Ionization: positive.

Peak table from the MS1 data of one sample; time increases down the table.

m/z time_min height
103.959 15.33 3.6e1
688.674 15.33 3.4e1
354.284 15.33 3.2e1
658.626 15.33 3.0e1
167.989 15.33 3.0e1
552.542 15.34 1.0e2
592.583 15.34 8.2e1
577.547 15.34 5.7e1
576.113 15.34 5.1e1
583.218 15.34 4.2e1
442.428 15.34 3.6e1
407.344 15.34 3.6e1
540.148 15.34 3.5e1
483.471 15.35 6.3e1
421.349 15.35 5.7e1
559.491 15.35 4.8e1
425.370 15.35 4.7e1
663.469 15.35 4.4e1
575.539 15.35 4.4e1
642.497 15.35 3.8e1
114.017 15.35 3.7e1
560.133 15.36 1.1e2
538.155 15.36 1.1e2
355.072 15.36 1.1e2
561.133 15.36 8.4e1
503.109 15.36 7.3e1
620.610 15.36 7.2e1
505.450 15.36 6.6e1
540.553 15.36 5.6e1
379.313 15.36 5.6e1
616.471 15.36 5.6e1
149.026 15.36 5.4e1
577.102 15.36 4.9e1
630.604 15.36 4.6e1
241.887 15.36 4.3e1
356.069 15.36 3.6e1
281.055 15.36 3.4e1
102.509 15.36 3.2e1
188.978 15.36 3.2e1
223.065 15.36 1.1e2
492.453 15.36 1.0e2
550.529 15.36 9.8e1
539.153 15.36 9.3e1
575.108 15.36 9.1e1
551.531 15.36 6.9e1
464.413 15.36 6.7e1
568.580 15.36 6.7e1
366.317 15.36 6.4e1
476.412 15.36 6.3e1
554.456 15.36 6.1e1
586.529 15.36 6.0e1
445.121 15.36 5.9e1
579.562 15.36 5.6e1
453.414 15.36 5.0e1
577.113 15.36 4.7e1
377.327 15.36 3.3e1
480.448 15.37 1.1e2
335.278 15.37 7.8e1
604.583 15.37 7.4e1
485.388 15.37 6.4e1
449.394 15.37 5.3e1
584.502 15.38 9.9e1
245.885 15.38 5.9e1
453.791 15.38 5.6e1
462.402 15.38 4.9e1
338.344 15.38 3.4e1
526.534 15.39 7.9e1
516.450 15.39 6.9e1
648.629 15.39 6.4e1
483.463 15.39 6.1e1
585.490 15.39 5.5e1
394.344 15.39 4.5e1
273.168 15.39 4.1e1
419.337 15.39 3.9e1
547.501 15.40 7.3e1
465.406 15.40 7.1e1
142.993 15.40 6.7e1
596.612 15.40 6.0e1
379.308 15.40 5.7e1
605.572 15.40 5.4e1
501.403 15.40 5.2e1
553.553 15.40 5.1e1
589.544 15.40 4.3e1
650.671 15.40 4.2e1
577.410 15.40 3.9e1
313.905 15.40 3.8e1
513.516 15.40 3.8e1
834.618 15.40 3.7e1
492.458 15.41 1.0e2
556.461 15.41 1.0e2
511.494 15.41 7.5e1
554.560 15.41 6.1e1
477.408 15.41 6.0e1
672.529 15.41 5.2e1
349.282 15.41 4.4e1
420.349 15.41 3.2e1
562.531 15.42 1.1e2
438.387 15.42 8.8e1
590.566 15.42 8.6e1
558.502 15.42 8.2e1
